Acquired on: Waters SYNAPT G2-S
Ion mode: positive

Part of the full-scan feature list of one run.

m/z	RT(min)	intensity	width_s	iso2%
189.018	5.17	2.1e2	5	-
279.865	5.17	1.6e2	3	-
97.985	5.17	1.4e2	9	-
90.970	5.17	1.4e2	6	-
168.950	5.17	1.3e2	7	-
191.937	5.18	4.3e2	2	-
229.140	5.18	2.5e2	6	-
131.944	5.18	1.6e2	15	-
158.955	5.18	1.5e2	4	-
222.959	5.18	1.3e2	4	-
307.861	5.18	1.3e2	7	-
243.180	5.18	4.1e2	3	-
149.018	5.18	2.7e2	16	-
139.958	5.18	1.6e2	5	-
192.941	5.18	1.6e2	11	-
141.930	5.18	1.5e2	5	-
140.955	5.19	2.0e2	4	-
199.176	5.20	1.7e2	11	-
136.916	5.20	1.2e2	8	-
223.907	5.20	1.1e2	5	-
384.274	5.20	9.2e1	5	-
111.962	5.21	3.1e2	4	-
187.092	5.21	2.1e2	5	-
145.029	5.21	1.9e2	7	-
166.952	5.21	1.6e2	12	-
154.979	5.21	1.6e2	10	-
133.921	5.21	1.2e2	7	-
218.925	5.21	1.1e2	7	-
281.102	5.21	8.3e1	5	-
183.109	5.22	3.2e2	6	-
144.075	5.22	2.8e2	5	-
130.059	5.22	2.5e2	6	-
173.044	5.23	3.3e2	17	-
179.060	5.23	1.9e2	10	-
144.984	5.23	8.6e1	5	-
177.123	5.26	2.1e2	15	-
142.962	5.26	1.9e2	9	-
140.961	5.26	1.7e2	8	-
192.934	5.26	1.4e2	8	-
195.119	5.27	2.0e2	7	-
161.091	5.28	2.6e2	2	-
279.863	5.28	1.2e2	4	-
140.988	5.28	1.2e2	4	-
195.998	5.29	3.7e2	3	-
231.143	5.29	2.7e2	3	-
116.970	5.29	2.7e2	7	-
156.958	5.29	2.2e2	11	-
151.917	5.29	1.9e2	6	-
225.108	5.29	1.0e2	7	-
220.054	5.30	1.6e2	6	-
241.034	5.30	1.1e2	7	-
301.076	5.31	4.3e2	6	-
137.958	5.31	3.8e2	2	-
230.889	5.31	3.7e2	5	-
181.928	5.31	3.3e2	5	-
98.965	5.31	1.8e2	6	-
109.963	5.31	1.5e2	3	-
143.954	5.31	7.3e1	7	-
158.083	5.32	2.8e2	6	-
131.924	5.32	2.6e2	4	-
233.077	5.32	2.4e2	8	-
220.057	5.32	1.7e2	5	-
184.989	5.32	1.2e2	5	-
215.088	5.32	1.1e2	11	-
98.979	5.32	1.8e2	4	-
124.964	5.32	1.7e2	2	-
384.270	5.32	1.3e2	12	-
182.958	5.33	3.5e2	8	-
130.002	5.33	1.9e2	12	-
111.085	5.33	1.6e2	6	-
218.150	5.33	1.5e2	5	-
103.949	5.33	1.2e2	2	-
127.952	5.33	9.6e1	5	-
204.113	5.34	1.8e2	5	-
166.954	5.34	1.8e2	25	-
199.145	5.35	2.5e2	8	-
293.107	5.35	1.8e2	4	-
130.059	5.35	1.3e2	5	-
138.986	5.35	1.1e2	7	-
201.883	5.36	2.3e2	14	-
195.118	5.36	1.6e2	4	-
124.949	5.36	1.6e2	23	-
140.063	5.37	2.7e2	4	-
258.886	5.37	1.4e2	4	-
194.933	5.37	1.3e2	6	-
262.134	5.38	3.4e2	8	-
197.124	5.38	2.8e2	11	-
172.973	5.38	1.9e2	12	-
207.983	5.38	1.2e2	5	-
270.916	5.38	1.2e2	9	-
317.051	5.39	1.9e2	7	-
163.035	5.39	1.8e2	4	-
171.143	5.39	1.7e2	5	-
187.120	5.39	1.3e2	4	-
182.980	5.39	7.4e1	7	-
135.985	5.40	1.7e2	3	-
133.059	5.40	1.0e2	6	-
161.008	5.41	2.9e2	6	-
181.105	5.41	2.6e2	15	-
126.982	5.41	1.5e2	7	-
